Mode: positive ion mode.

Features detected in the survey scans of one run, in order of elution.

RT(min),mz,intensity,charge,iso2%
2.62,605.328,2.0e4,2,-
2.62,573.758,1.0e4,2,-
2.62,416.541,6.8e3,-,-
2.62,608.309,2.0e4,2,-
2.62,609.276,1.9e4,2,-
2.62,403.891,1.4e4,3,-
2.62,397.888,1.2e4,3,-
2.62,442.586,9.4e3,-,-
2.62,419.169,7.6e3,3,-
2.62,594.316,7.6e3,2,-
2.63,586.331,1.9e4,2,-
2.63,476.272,1.5e4,2,-
2.63,597.321,1.1e4,2,-
2.63,481.592,6.6e3,-,-
2.63,298.670,4.8e3,-,-
2.63,515.257,4.5e3,3,-
2.63,750.391,5.5e3,2,-
2.63,496.585,5.3e3,3,-
2.63,733.841,4.9e3,2,-
2.63,320.125,4.5e3,-,-
2.64,500.601,1.9e4,3,-
2.64,736.386,1.4e4,2,-
2.64,744.372,9.3e3,2,-
2.64,477.249,9.0e3,2,-
2.64,285.203,8.4e3,-,-
2.64,363.963,6.0e3,-,-
2.64,513.254,5.1e3,-,-
2.64,758.372,1.1e4,2,-
2.64,755.361,8.9e3,2,-
2.64,747.384,7.4e3,2,-
2.64,488.250,7.0e3,-,-
2.64,626.329,5.3e3,2,-
2.64,325.673,5.0e3,3,-
2.64,502.216,4.3e3,-,-
2.65,366.903,1.2e4,3,-
2.65,390.803,1.1e4,-,-
2.65,391.004,7.0e3,-,-
2.65,272.936,6.9e3,-,-
2.65,562.611,4.8e3,3,-
2.65,332.217,4.7e3,-,-
2.65,325.836,4.6e3,-,-
2.65,160.986,1.1e4,-,-
2.65,390.603,9.0e3,-,-
2.65,539.278,5.4e3,3,-
2.66,409.183,3.1e4,-,-
2.66,393.411,2.0e4,-,-
2.66,388.455,1.1e4,-,-
2.66,205.091,9.0e3,-,-
2.67,519.767,8.7e3,2,-
2.67,362.240,4.4e3,-,-
2.67,509.235,6.9e3,2,-
2.67,666.844,4.7e3,2,-
2.68,471.198,1.6e4,3,-
2.68,353.650,8.5e3,2,-
2.68,706.291,6.9e3,2,-
2.68,667.091,6.5e3,-,-
2.68,544.755,5.8e3,-,-
2.68,377.147,6.1e3,-,-
2.68,353.905,5.7e3,-,-
2.68,433.190,5.2e3,3,-
2.68,624.678,5.0e3,-,-
2.69,410.226,2.5e4,-,-
2.69,537.615,2.3e4,3,-
2.69,469.010,1.4e4,-,-
2.69,468.758,1.2e4,2,-
2.69,568.914,1.0e4,3,-
2.69,833.889,9.5e3,2,-
2.69,413.457,8.8e3,2,-
2.69,428.695,8.4e3,-,-
2.69,628.834,8.3e3,2,-
2.69,551.270,7.7e3,3,-
2.69,624.666,5.9e3,-,-
2.69,604.348,5.8e3,-,-
2.69,728.891,5.0e3,2,-
2.69,427.436,4.5e3,-,-
2.69,818.433,4.5e3,-,-
2.69,672.349,1.8e4,2,-
2.69,418.203,1.2e4,-,-
2.69,426.940,9.3e3,-,-
2.69,427.189,8.8e3,-,-
2.69,413.707,8.1e3,2,-
2.69,550.936,7.5e3,3,-
2.69,578.314,7.2e3,2,-
2.69,617.361,5.9e3,1,-
2.69,531.608,5.2e3,3,-
2.69,486.264,5.0e3,3,-
2.69,246.170,4.8e3,-,-
2.69,825.907,4.8e3,2,-
2.69,302.148,4.4e3,-,-
2.70,446.234,9.6e3,2,-
2.70,569.244,6.8e3,-,-
2.70,272.936,6.5e3,-,-
2.70,512.606,5.2e3,3,-
2.70,777.883,2.5e4,2,-
2.70,437.864,1.5e4,3,-
2.70,777.629,1.4e4,2,-
2.70,147.091,1.2e4,1,-
2.70,215.125,6.9e3,-,-
2.70,393.757,6.7e3,-,-
2.70,504.583,5.9e3,3,-
2.70,373.841,5.9e3,-,-
2.70,787.367,4.8e3,2,-
2.70,407.184,4.8e3,-,-
2.70,330.200,4.7e3,-,-
2.71,758.973,1.5e4,-,-
2.71,759.172,1.3e4,-,-
2.71,758.774,1.2e4,1,-
2.71,759.377,9.0e3,-,-
2.71,948.458,7.5e3,-,-
2.71,328.652,7.0e3,2,-
2.71,948.209,6.1e3,2,-
2.71,328.901,5.7e3,-,-
2.71,758.574,5.0e3,-,-
2.71,777.639,1.1e4,-,-
2.71,759.366,6.8e3,-,-
2.72,465.922,5.1e3,-,-
2.72,573.305,9.3e3,2,-
2.72,516.306,9.1e3,2,-
2.72,511.508,8.8e3,2,-
2.72,457.785,5.8e3,2,-
2.72,681.672,5.8e3,3,-
2.73,511.759,1.0e4,-,-
2.73,524.946,4.6e3,-,-
2.73,578.798,4.4e3,2,-
2.73,332.216,2.4e4,1,-
2.73,622.797,2.1e4,2,-
2.73,592.304,1.1e4,-,-
2.73,407.522,8.3e3,-,-
2.73,386.168,7.3e3,-,-
2.73,201.122,5.9e3,-,-
2.74,488.677,6.8e3,2,-
2.74,948.698,6.0e3,-,-
2.74,639.291,5.5e3,-,-
2.74,490.777,5.2e3,2,-
2.74,428.183,5.1e3,3,-
2.74,620.319,2.7e4,2,-
2.74,670.841,1.7e4,2,-
2.74,591.811,1.7e4,1,-
2.74,426.531,1.6e4,3,-
2.74,460.214,1.2e4,3,-
2.74,499.284,5.1e3,-,-
2.74,948.961,5.1e3,-,-
2.75,365.187,1.2e4,-,-
2.75,364.985,1.0e4,-,-
2.75,400.584,9.2e3,3,-
2.75,365.386,4.6e3,-,-
2.75,456.228,1.1e4,-,-
2.75,453.207,1.1e4,1,-
2.75,548.292,1.1e4,2,-
2.75,365.182,1.0e4,-,-
2.75,455.976,9.7e3,2,-
2.75,576.803,7.7e3,2,-
2.75,300.198,6.7e3,2,-
2.76,263.138,2.0e4,1,-
2.76,365.862,1.5e4,3,-
2.76,599.387,1.3e4,-,-
2.76,384.872,1.1e4,3,-
2.76,255.942,1.1e4,-,-
2.76,343.538,9.9e3,3,-
2.76,524.198,4.7e3,-,-
2.76,514.803,4.3e3,2,-
2.76,577.299,4.3e3,2,-
2.76,526.067,6.8e3,-,-
2.76,688.765,4.7e3,2,-
2.76,526.269,4.4e3,-,-
2.77,343.129,1.3e4,-,-
2.77,525.868,9.2e3,-,-
2.77,582.282,7.6e3,3,-
2.77,425.711,7.5e3,2,-
2.77,536.794,6.4e3,2,-
2.77,657.083,6.0e3,-,-
2.77,525.670,5.9e3,-,-
2.77,657.332,5.2e3,-,-
2.78,416.200,2.3e4,2,-
2.78,277.802,1.5e4,3,-
2.78,793.439,1.5e4,1,11
2.78,511.295,9.5e3,2,-
2.78,680.357,9.4e3,1,-
2.78,356.685,9.4e3,2,-
2.78,544.966,7.6e3,-,-
2.78,593.326,6.0e3,-,-
2.78,106.086,5.7e3,-,-
2.79,442.927,2.6e4,-,-
2.79,663.881,1.1e4,2,-
2.79,455.574,5.4e3,-,-
2.79,257.975,4.6e3,-,-
2.79,657.834,9.1e3,2,-
2.79,446.261,4.9e3,-,-
2.80,406.884,4.8e3,3,-
2.80,218.148,4.5e3,-,-
2.80,501.283,3.1e4,2,-
2.80,330.042,1.7e4,-,-
2.80,443.605,1.2e4,-,-
2.80,575.314,8.1e3,2,-
2.80,347.180,7.2e3,-,-
2.80,689.851,7.1e3,1,-
2.80,462.253,6.5e3,-,-
2.80,609.814,6.1e3,2,-
2.80,400.880,4.6e3,-,-
2.80,447.600,4.3e3,-,-
